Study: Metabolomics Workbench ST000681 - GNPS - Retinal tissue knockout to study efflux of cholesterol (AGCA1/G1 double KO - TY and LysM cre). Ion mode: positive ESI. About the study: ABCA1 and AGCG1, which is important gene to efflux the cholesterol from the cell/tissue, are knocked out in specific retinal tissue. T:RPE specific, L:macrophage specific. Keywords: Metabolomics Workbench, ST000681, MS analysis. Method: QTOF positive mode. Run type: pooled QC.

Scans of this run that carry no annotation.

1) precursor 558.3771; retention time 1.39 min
496.3406:100 184.0728:64 500.3780:20 415.2137:16 489.2245:15 558.3754:13 478.3305:9 471.2735:7 358.3652:5 88.1137:5 233.1749:5 410.3448:4 483.3575:4 488.3048:4 412.2943:4 541.3805:4 483.3895:4 496.2459:3 175.1341:3 483.2784:3 471.1680:3 496.4086:3

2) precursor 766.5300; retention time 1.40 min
732.5494:100 766.5349:25 547.3338:16 699.4135:10 547.2822:7 133.0857:3 177.1114:3 496.3409:3 564.2936:2 715.5232:2 749.5118:2 413.1970:2 353.2221:1 503.3136:1

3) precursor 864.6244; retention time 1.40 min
732.5490:100 864.6278:69 766.5280:41 547.3320:15 699.4066:8 547.2693:5 679.4042:5 749.5056:4 177.1112:4 133.0861:3 496.3383:2 291.2274:2 503.3069:1 413.1989:1 221.1379:1 564.2069:1 564.2982:1

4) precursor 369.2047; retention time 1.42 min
119.0859:100 149.0226:77 369.2092:50 366.2655:26 195.1219:13 205.0884:13 349.2895:12 304.1876:10 313.1394:10 366.3179:9 313.1990:8 133.0612:7 366.2106:6 101.0585:6 286.1773:6 177.1183:6 201.1302:5 135.0802:5 279.0926:5 349.2347:5 346.2052:5 133.0847:5

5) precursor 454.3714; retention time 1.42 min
369.2119:100 454.3723:69 149.0219:62 437.3560:59 283.1763:47 366.2563:38 304.1893:32 133.0848:31 349.2932:21 286.1795:16 313.1360:16 177.1110:16 205.0834:16 279.0974:14 101.0609:13 119.0863:13 366.3159:13 437.2708:12 313.2762:12 195.1238:12 369.3080:12 313.2329:11

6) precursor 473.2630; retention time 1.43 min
473.2643:100 59.0629:63 458.3489:44 441.3208:43 315.1794:25 454.3709:13 454.1684:12 454.3036:9 437.3462:7 369.2223:6 165.0898:5 291.2304:5 366.2503:5 283.1756:4 247.2039:3 209.1169:3 456.2437:2 133.0863:2 454.2469:2 177.1085:2 441.2282:2 335.2634:2

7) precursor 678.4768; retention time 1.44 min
644.4958:100 678.4799:41 459.2816:25 600.4680:22 661.4567:6 415.2537:5 133.0853:4 177.1124:4 627.4623:3 291.2326:1 221.1367:1 371.2288:1 547.4070:1

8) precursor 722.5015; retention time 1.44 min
644.4956:100 678.4802:75 722.4974:37 459.2804:18 600.4644:16 661.4559:13 291.2308:4 177.1123:4 415.2575:3 705.4724:3 133.0847:3 627.4730:2 547.3998:2 247.2074:2 535.3192:1 678.3126:1 335.2591:1 644.3334:1

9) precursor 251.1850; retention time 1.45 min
133.0647:100 189.1243:59 149.0218:49 59.0516:39 251.1821:24 149.0632:12 135.1102:9 121.0251:7 121.0343:5 121.1076:5 205.0904:5 205.1182:5 177.0485:5 152.0611:5 57.0377:4 189.0108:3 175.1353:3 123.0789:3 119.0868:1

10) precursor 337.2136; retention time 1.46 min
59.0623:100 273.1791:66 251.1804:7 149.0266:7 189.1270:7 273.1080:5 256.2425:4 133.0667:4 255.1775:3 256.2220:3 199.1358:3 251.1344:2 205.0965:2 251.0414:2 145.0990:2 302.1888:2 189.0593:1 187.1120:1 305.2549:1 273.2188:1 121.0993:1 147.1198:1

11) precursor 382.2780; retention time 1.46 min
377.1687:100 273.1768:67 382.2791:22 377.2593:14 337.2716:10 159.1147:10 337.2067:9 377.2947:9 274.9730:9 256.2327:8 115.0738:8 251.1479:8 87.0456:7 347.2373:6 251.1793:6 337.2287:6 292.9915:5 273.1136:5 273.2592:5 231.1584:5 251.0392:5 187.1118:4

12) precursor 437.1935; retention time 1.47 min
400.3410:100 437.1942:93 431.1762:22 375.1140:5 341.2681:5 431.2610:4 377.1724:3 273.1786:3 395.1370:2 303.1216:2 223.0493:2 377.1258:2 319.0540:2 383.2184:1 271.2025:1 382.2457:1 243.0139:1 431.3502:1 391.2585:1 305.2181:1 239.2346:1

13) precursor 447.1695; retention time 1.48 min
437.1917:100 400.3399:53 447.1670:21 431.1711:13 303.1839:5 285.1736:5 345.1937:5 391.1092:3 431.2660:3 437.2962:3 395.1334:2 327.1895:2 375.1088:2 223.0469:2 273.1728:2 147.1169:2 303.1158:2 297.0652:2 437.3271:2 435.8012:2 279.1180:1 377.1188:1

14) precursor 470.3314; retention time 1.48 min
437.1921:100 400.3430:55 447.1698:46 303.1884:17 431.1725:16 447.2976:12 470.3268:9 285.1748:7 345.1921:6 387.2375:5 223.0519:5 259.0104:5 453.3034:4 431.2664:4 447.2297:3 447.2692:3 271.2111:3 437.2958:3 391.0993:3 391.1169:3 327.1843:3 345.2264:3

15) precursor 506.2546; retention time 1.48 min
437.1908:100 489.2242:83 400.3409:56 447.1681:44 105.0689:23 506.2515:21 431.1815:18 249.1126:18 470.3286:15 369.1720:13 119.0483:12 303.1816:11 453.3066:10 447.2915:9 327.1817:6 365.2708:6 395.1365:5 447.3521:5 470.3532:5 391.1049:5 223.0512:4 279.1190:4

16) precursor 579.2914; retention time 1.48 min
301.1410:100 489.2288:56 437.1923:40 400.3408:27 447.1669:23 579.2830:16 249.1118:13 470.3311:8 506.2521:6 431.1724:5 369.1673:5 470.2647:4 437.2689:3 447.2815:3 391.0991:3 293.1015:3 506.2352:3 506.3315:3 303.1750:3 453.2991:3 285.1669:3 383.1580:3

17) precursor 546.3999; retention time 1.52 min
546.3978:100 522.3549:77 184.0725:59 502.3707:36 529.3752:32 485.3464:19 403.2338:8 291.2318:8 133.0841:6 359.2064:6 247.2051:5 177.1110:4 504.3468:4 165.0898:3 335.2599:3 209.1140:3 121.0644:2 485.2808:2 89.0595:1 339.2842:1 315.1788:1 528.3486:1

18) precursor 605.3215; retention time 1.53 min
556.4420:100 590.4212:51 605.3216:50 371.2271:29 573.4018:13 59.0626:9 546.3978:7 539.4124:5 291.2323:3 447.2610:2 529.3652:2 177.1128:2 522.3426:2 283.1742:2 327.2048:1 133.0875:1 247.2081:1 556.2850:1 502.3792:1 590.3161:1

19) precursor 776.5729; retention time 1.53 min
688.5209:100 776.5698:25 503.3037:21 605.4242:7 133.0851:5 605.3172:3 177.1103:3 556.4408:3 671.4958:3 591.3599:2 459.2797:1 221.1364:1

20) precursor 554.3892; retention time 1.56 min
518.3246:100 512.4149:60 459.2487:46 496.3412:37 534.3402:35 534.2924:25 534.4171:22 327.2041:16 475.2254:7 554.3851:7 184.0732:7 313.2787:6 381.3002:6 495.3803:5 518.3992:4 159.0698:2 475.2485:2 478.3188:2 517.2949:2 518.2769:1 221.1410:1 534.2128:1

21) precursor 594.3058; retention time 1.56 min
518.3235:100 512.4144:70 496.3400:54 459.2478:49 534.2933:40 594.3048:37 534.3499:22 534.4255:17 327.2081:15 184.0709:9 495.3914:9 381.2964:8 413.3029:7 475.2194:6 554.4142:6 313.2718:5 554.3867:5 554.4488:5 478.3369:4 478.3192:3 104.1089:3 554.2838:3

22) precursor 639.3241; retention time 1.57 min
518.3221:100 594.3134:74 512.4174:66 496.3444:59 459.2457:48 534.2956:45 361.1765:29 534.3499:23 534.4157:22 327.2028:19 475.2277:14 184.0724:9 594.4044:9 594.3702:8 381.2995:8 495.3945:8 437.2056:7 639.3257:6 534.3774:5 554.3773:5 594.4510:5 313.2779:4

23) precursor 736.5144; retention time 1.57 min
732.5418:100 736.5179:21 518.3221:11 594.3083:11 547.3339:11 512.4160:8 361.1766:7 496.3422:7 534.2991:6 459.2526:5 534.3455:3 177.1118:3 518.3807:3 715.5260:3 534.4167:3 133.0841:3 732.4041:2 719.4929:2 639.2835:2 594.3865:1 639.3229:1 639.4146:1

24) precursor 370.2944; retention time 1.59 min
346.2753:100 157.1007:81 227.1277:30 142.0773:21 203.1404:13 203.1071:8 121.0666:8 287.1485:6 165.0921:6 133.0657:3 147.1149:3 185.1305:3 119.0877:3 141.0685:3 329.0151:3 131.0879:3 129.0676:3 252.9950:3 345.1904:3 353.2642:3 133.0865:2 133.1028:2

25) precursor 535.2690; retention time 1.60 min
533.3455:100 517.3685:86 535.2769:62 468.3887:27 59.0631:23 435.1711:12 477.2186:8 283.1809:7 451.3626:6 229.0044:4 533.2697:2 379.1082:2 517.2730:2 517.2440:2 458.3436:2 475.2943:1 476.2140:1

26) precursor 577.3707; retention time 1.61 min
561.3965:100 577.3705:64 535.2712:21 533.3414:21 517.3693:17 561.2962:9 468.3886:5 535.3965:3 435.1602:2 283.2226:2 283.1746:2 561.3408:1

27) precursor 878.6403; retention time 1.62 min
644.4935:100 878.6389:49 600.4637:30 459.2770:23 621.3975:21 415.2509:6 627.4648:5 133.0849:4 679.4111:4 177.1115:4 583.4472:2 283.1719:1 644.3988:1 371.2289:1 221.1354:1 642.4520:1

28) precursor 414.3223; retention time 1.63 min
367.1940:100 271.1522:15 397.2942:14 414.3219:8 337.2143:5 121.0645:4 165.0915:3 367.2615:3 133.0848:3 367.2873:3 249.0757:2 337.1562:2 385.2078:2 59.0617:2 177.1109:2 205.0965:1 227.0658:1 133.0643:1 215.0511:1 102.1261:1 209.1156:1 337.2379:1

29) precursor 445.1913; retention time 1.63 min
367.1930:100 445.1869:45 271.1547:25 397.2923:22 414.3203:16 389.1290:14 223.0500:8 367.2470:7 367.2704:5 337.2127:5 333.0628:5 59.0634:5 414.3672:4 165.0891:4 397.2102:4 335.1781:4 414.2621:3 271.2125:2 279.1123:2 133.0715:2 361.3161:2 349.3100:2

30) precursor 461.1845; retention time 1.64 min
454.2913:100 313.2717:76 367.1952:65 445.1925:64 445.2912:42 454.1763:25 461.1836:24 436.2863:17 397.2935:16 445.3680:12 271.1534:11 389.1315:11 223.0482:9 414.3148:8 433.1538:7 282.2768:7 414.3354:6 393.2306:6 445.1082:6 337.2118:6 337.2427:5 445.2457:5

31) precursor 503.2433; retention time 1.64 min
473.3421:100 489.3103:78 473.2610:28 503.2450:17 59.0620:12 454.2940:7 119.0859:6 489.2632:5 445.1849:5 367.1955:5 461.1832:4 445.2957:4 433.1486:2 461.2199:2 313.2700:2 415.2015:2 489.3748:2 405.1506:2 416.2238:2 486.3314:2 445.2570:2 454.1645:2

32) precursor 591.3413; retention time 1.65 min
544.3350:100 473.3441:61 591.3387:51 489.3149:44 485.2583:36 503.2408:20 473.2587:19 59.0632:14 339.2897:11 146.9815:7 503.3374:6 503.2782:5 454.2988:5 503.3699:4 416.2247:4 367.1933:4 397.3025:4 445.1900:4 461.1802:3 313.2704:3 544.4590:3 433.1504:3

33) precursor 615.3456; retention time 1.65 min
615.3484:100 544.3349:88 591.3425:81 473.3403:53 489.3191:45 59.0623:23 503.2382:16 485.2696:16 473.2660:16 503.3681:10 339.2927:8 485.2436:7 473.2465:6 533.3391:5 454.2870:4 503.2010:4 454.1818:3 367.1995:3 544.2738:3 544.4763:3 445.1913:3 503.2933:3

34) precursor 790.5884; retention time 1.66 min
790.5886:100 746.5629:99 547.3294:17 591.3560:14 133.0848:6 615.3459:5 177.1109:4 544.3330:3 503.3099:2 473.3459:2 489.3163:1 221.1347:1 485.2740:1 729.5421:1

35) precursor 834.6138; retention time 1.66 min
790.5877:100 834.6131:83 746.5613:53 591.3505:17 635.3849:7 547.3344:7 133.0852:4 177.1116:4 615.3416:3 773.5599:2 544.3336:2 221.1374:1

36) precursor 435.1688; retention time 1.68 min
429.3192:100 424.3634:25 239.1484:17 407.3398:11 435.1736:8 229.0040:4 429.2321:3 183.0396:2 424.2872:1 165.0294:1 427.9512:1 379.1040:1 369.1984:1 314.3349:1 407.2548:1 314.3513:1

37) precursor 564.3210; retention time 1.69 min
556.4425:100 371.2263:36 522.3546:23 539.4148:12 564.3205:8 510.3530:7 533.2927:6 177.1099:5 88.1124:5 550.3137:5 133.0857:4 556.2809:4 413.1941:3 547.2667:3 279.1249:2 119.0844:2 327.2023:2 550.2811:2 547.2870:2 221.1400:1 556.3108:1 184.0753:1

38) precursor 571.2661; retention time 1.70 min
556.4406:100 571.2592:27 371.2271:27 522.3545:20 564.3207:15 539.4168:12 533.2912:6 510.3618:6 550.3131:4 547.2703:4 547.2343:3 550.2875:2 556.2587:2 564.3813:2 279.1190:2 564.2787:2 550.3409:2 413.1864:2 564.4108:2 498.2885:2 413.2073:2 283.1735:2

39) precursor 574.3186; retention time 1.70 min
556.4415:100 557.2947:65 571.2660:49 279.1591:40 119.0850:37 574.3195:28 149.0227:22 371.2250:20 423.2203:17 205.0839:15 522.3589:13 421.2009:12 564.3188:10 539.4213:8 510.3576:7 550.3109:7 547.2672:6 289.1471:6 539.2768:5 271.1380:4 533.2929:4 413.1942:4

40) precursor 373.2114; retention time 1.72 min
373.2145:100 311.2939:60 282.2774:12 198.9870:9 328.3522:9 284.2685:9 328.3224:9 206.1260:9 133.0665:8 205.1154:8 134.0681:7 282.2248:7 59.0624:7 151.1442:7 151.0303:7 328.0783:6 165.1623:6 289.9523:5 265.1971:5 150.0231:5 328.3887:5 275.2739:5

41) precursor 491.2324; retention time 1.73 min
435.1706:100 363.3102:73 229.0025:54 195.1210:51 380.3384:36 183.0421:29 421.2511:19 165.0301:18 407.1838:17 379.1028:15 451.2136:11 451.3568:10 421.3336:8 434.1682:7 147.0217:7 407.3260:6 117.0098:5 421.3053:5 451.1781:5 451.2591:5 451.3234:5 451.4105:5

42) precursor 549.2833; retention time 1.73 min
513.4202:100 549.2883:75 457.1499:64 435.1673:39 59.0631:32 513.2162:24 327.1998:24 328.2050:23 496.3936:22 229.0021:17 363.3084:13 250.9820:13 491.2328:11 491.3053:11 380.3430:10 513.3497:7 407.1773:7 184.0734:6 183.0410:6 373.2081:6 133.0857:5 195.1212:5

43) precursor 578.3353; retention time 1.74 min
549.2875:100 513.4166:84 457.1502:45 435.1732:31 578.3410:20 328.2014:18 513.2142:16 229.0024:12 496.3920:11 491.2279:11 549.3406:11 327.1987:11 250.9856:9 88.1130:7 363.3105:7 300.2961:7 513.2885:6 532.1910:6 491.3068:6 282.2769:5 513.2366:5 549.4026:5

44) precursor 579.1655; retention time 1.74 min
301.1402:100 549.2853:69 513.4167:37 579.1628:32 457.1544:31 435.1691:21 549.1512:14 513.2075:10 328.2010:9 327.2075:8 513.3613:7 491.2205:5 549.3907:5 549.3718:5 549.1931:5 229.0036:4 513.2977:4 421.3686:4 282.2782:4 117.0121:4 491.2891:4 335.1673:4

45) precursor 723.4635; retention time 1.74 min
658.5111:100 459.2816:25 723.4579:16 133.0856:4 177.1111:4 641.4832:3 415.2543:2 579.2712:1 221.1373:1

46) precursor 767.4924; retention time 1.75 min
658.5095:100 723.4623:42 767.4875:31 459.2789:20 641.4742:2 415.2558:2 579.2763:2 177.1134:1 658.4213:1

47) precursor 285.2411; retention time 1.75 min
201.1260:100 123.1141:70 173.0436:62 121.0988:43 133.0987:27 133.1142:18 57.0795:18 118.9972:17 121.0123:13 171.0073:10 69.0689:7 57.0721:6

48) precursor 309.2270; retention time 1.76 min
282.2778:100 283.2641:31 309.2281:19 283.1717:16 285.1311:13 285.1682:12 300.2943:11 300.1392:10 283.2331:9 59.0525:9 267.2791:9 173.0517:7 171.0138:7 283.2777:5 285.3483:5 249.2576:4 237.0949:4 285.3300:4 300.2797:4 252.2712:4 247.2413:4 208.9627:4

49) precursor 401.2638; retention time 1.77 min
283.2633:100 372.3461:76 205.1231:34 322.2766:25 133.0665:22 282.2807:19 363.2939:16 251.0460:14 195.1216:14 59.0636:14 355.2867:11 372.1791:8 337.3128:8 355.1866:8 300.2819:8 309.2414:8 322.2213:7 305.2597:7 363.2210:7 372.3865:7 355.2030:7 317.1882:6

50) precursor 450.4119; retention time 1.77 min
401.2651:100 283.2641:65 372.3460:58 88.1129:34 322.2758:30 363.2908:22 205.1245:20 299.1891:18 282.2848:13 401.3350:13 317.1916:12 59.0628:12 363.2343:11 433.1517:11 355.1985:10 401.1541:10 305.2476:9 323.2489:8 195.1262:8 309.2279:7 355.3211:7 343.2057:6

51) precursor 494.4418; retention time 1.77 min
401.2694:100 283.2637:60 372.3482:49 494.4384:31 433.1635:30 450.4095:23 322.2803:21 363.2896:19 305.2480:18 401.1631:17 88.1143:16 401.1993:15 401.2202:15 282.2767:15 433.1369:14 205.1212:14 299.1840:14 343.2015:13 435.2791:12 317.1970:11 450.4352:11 401.1426:10

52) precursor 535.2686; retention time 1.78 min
535.2681:100 59.0632:73 494.3537:64 401.2670:25 494.2496:16 283.2594:13 372.3452:11 518.2667:8 450.4149:8 494.2766:7 494.4431:7 433.1506:7 363.2913:7 119.0855:7 435.2780:5 450.3661:5 475.3092:4 120.0896:4 401.2171:4 494.4114:4 263.1287:3 450.2912:3

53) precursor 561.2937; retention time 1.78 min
535.2689:100 538.3545:72 184.0744:48 494.3553:39 259.0168:14 401.2618:12 561.3007:10 535.3650:10 494.2585:10 518.2667:9 372.3484:8 401.2045:7 501.1893:6 450.4129:6 535.3207:6 401.2815:5 497.2768:5 283.2548:5 521.1856:4 59.0626:4 282.2778:4 283.2733:4

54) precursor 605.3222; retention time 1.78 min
535.2703:100 538.3486:71 605.3192:35 184.0733:32 494.3553:27 561.3517:20 561.3967:19 59.0624:16 561.3119:12 259.0124:12 518.2615:10 465.1842:8 401.2675:8 494.2557:8 433.1459:7 301.1413:6 497.2862:6 538.2954:6 535.3765:6 502.2521:6 501.1962:6 401.1486:4

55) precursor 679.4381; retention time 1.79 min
679.4382:100 535.2673:22 538.3488:20 605.3163:16 494.3452:8 184.0724:8 605.3940:6 561.4035:5 401.2607:5 605.4551:5 535.2999:5 494.2628:5 259.0147:4 501.1855:4 561.3081:4 561.2817:3 538.4675:3 450.4065:3 535.3439:2 605.4357:2 561.3306:2 521.2400:2

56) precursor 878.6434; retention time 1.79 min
679.4390:100 878.6407:22 535.2695:15 538.3472:8 605.3397:4 605.4203:4 494.3567:4 561.2934:3 561.3909:3 605.3143:2 401.2719:2 494.4396:2 561.4269:2 605.2872:2 301.1494:2 259.0136:2 494.3346:2 465.1834:1 538.2628:1 535.3690:1 679.3416:1 184.0709:1

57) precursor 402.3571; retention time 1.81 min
343.1931:100 151.0955:40 319.2819:30 402.3598:28 283.2623:20 336.3124:17 302.1429:10 336.1306:8 336.2023:7 343.2694:6 301.1418:6 311.2556:6 361.1985:6 163.0750:4 343.3316:4 300.1982:4 282.2758:3 201.0384:3 385.2876:3 344.1926:3 311.1906:3 59.0631:2

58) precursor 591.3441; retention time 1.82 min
570.4563:100 371.2261:40 492.3408:15 133.0858:5 177.1115:5 553.4302:4 283.1755:2 327.2007:2 533.3401:2 512.3594:2 221.1384:1

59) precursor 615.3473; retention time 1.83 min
415.2533:100 416.2557:50 133.0854:28 177.1116:19 615.3446:15 597.4572:9 570.4619:8 598.4594:8 89.0594:6 371.2267:6 221.1376:6 134.0892:5 327.2010:4 533.3412:4 178.1147:3 591.3855:3 283.1723:2 532.3391:2 265.1648:2 309.1921:2 372.2299:2 222.1411:1

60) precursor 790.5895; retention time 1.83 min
746.5611:100 790.5854:50 547.3290:17 615.4843:12 591.3566:5 133.0854:5 614.4823:4 177.1104:4 729.5225:2 415.2545:2 221.1375:1
